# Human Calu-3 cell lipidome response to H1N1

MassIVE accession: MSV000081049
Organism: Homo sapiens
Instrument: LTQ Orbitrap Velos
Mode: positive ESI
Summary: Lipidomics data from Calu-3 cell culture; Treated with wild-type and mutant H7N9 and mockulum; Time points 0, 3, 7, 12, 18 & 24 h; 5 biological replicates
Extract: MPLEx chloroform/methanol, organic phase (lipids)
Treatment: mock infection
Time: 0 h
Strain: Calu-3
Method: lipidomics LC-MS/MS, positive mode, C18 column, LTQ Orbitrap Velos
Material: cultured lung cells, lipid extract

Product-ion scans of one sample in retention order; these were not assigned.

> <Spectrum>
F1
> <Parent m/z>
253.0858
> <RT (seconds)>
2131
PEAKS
168.9816:999
108.9251:430
195.0329:350
116.9665:337
229.9199:285
132.9611:175
192.9996:162
150.9537:120
126.9351:101
211.0271:99
235.2012:97
123.1153:84
109.0999:72
95.0845:67

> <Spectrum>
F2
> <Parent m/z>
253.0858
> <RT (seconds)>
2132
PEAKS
235.0972:999
194.9796:997
211.0428:747
193.0155:445
217.2411:132
169.0729:130
236.1341:112
207.2081:94
197.2267:74
175.0492:54
155.1208:47
179.1810:34
109.1204:33
177.0296:32

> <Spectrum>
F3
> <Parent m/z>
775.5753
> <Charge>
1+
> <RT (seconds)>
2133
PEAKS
757.6022:999
184.0462:848
758.5684:412
717.2837:253
690.3242:239
677.5952:207
715.4591:175
655.6322:165
387.1263:140
592.9836:138
599.6266:123
543.3734:118
537.4176:117
732.7091:113

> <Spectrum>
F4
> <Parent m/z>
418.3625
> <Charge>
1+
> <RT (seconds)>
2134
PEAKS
401.3197:999
400.3655:548
358.1904:199
383.2773:150
410.1406:91
344.3734:65
360.9103:65
359.2563:60
333.4153:56
382.3150:53
251.0348:52
298.2353:46
299.2789:46
387.9970:45

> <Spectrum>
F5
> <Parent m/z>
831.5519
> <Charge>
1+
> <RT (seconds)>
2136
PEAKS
184.0883:999
813.7233:749
231.2227:721
646.6245:477
799.6003:297
572.4917:240
796.1636:221
689.6182:200
479.3009:198
666.8857:181
789.1981:169
722.4351:143
677.6935:140
796.9408:138

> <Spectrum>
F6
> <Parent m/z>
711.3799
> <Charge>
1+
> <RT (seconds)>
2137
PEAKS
653.3197:999
591.0508:81
613.3922:79
693.6770:57
692.8789:39
454.9889:38
591.7039:33
651.3691:32
679.3269:32
519.5010:31
570.6733:24
480.4134:24
694.7974:23
675.3920:23

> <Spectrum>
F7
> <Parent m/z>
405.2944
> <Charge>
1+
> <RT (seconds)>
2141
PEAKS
275.1031:999
261.1489:914
127.1232:548
289.2639:435
387.3167:379
113.1539:374
247.1472:345
148.9798:272
293.1825:258
279.2391:254
141.1251:244
99.0644:165
307.2506:134
265.1477:120

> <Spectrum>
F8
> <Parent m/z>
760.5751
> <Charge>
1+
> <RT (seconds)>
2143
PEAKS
184.0172:999
742.5886:564
675.3573:225
743.5140:101
715.5088:78
280.9737:70
575.6635:62
282.0759:56
547.4033:50
505.2191:49
503.1950:47
429.0190:46
283.0216:45
700.4166:37

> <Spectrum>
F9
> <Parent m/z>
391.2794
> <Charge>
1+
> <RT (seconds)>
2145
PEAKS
279.1334:999
148.9728:882
113.0802:270
261.1080:227
167.0120:183
260.3116:39
373.4341:31
275.1486:27

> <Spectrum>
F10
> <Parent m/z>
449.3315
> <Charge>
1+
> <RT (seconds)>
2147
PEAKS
431.3763:999
389.1726:269
393.1328:120
391.0035:108
413.0807:88
438.3323:73
432.3344:72
354.4306:70
349.4102:60
355.1696:46
385.9537:46
422.9998:45
402.3366:44
440.8652:44

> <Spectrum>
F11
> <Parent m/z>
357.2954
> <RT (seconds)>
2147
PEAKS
316.8535:999
115.0374:787
267.9644:435
287.0025:339
326.8481:222
285.0053:86
227.9240:82
133.0479:80
287.9986:57
286.0081:54
317.8557:51
105.0319:42
128.9513:42
112.1107:39

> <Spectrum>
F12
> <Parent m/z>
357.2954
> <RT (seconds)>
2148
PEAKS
245.1388:999
339.2180:393
114.9897:254
227.2462:180
133.0230:175
340.1746:127
113.0643:96
285.3485:61
297.2094:50
283.2761:45
225.1814:44
313.2055:38
295.0419:35
253.1297:32
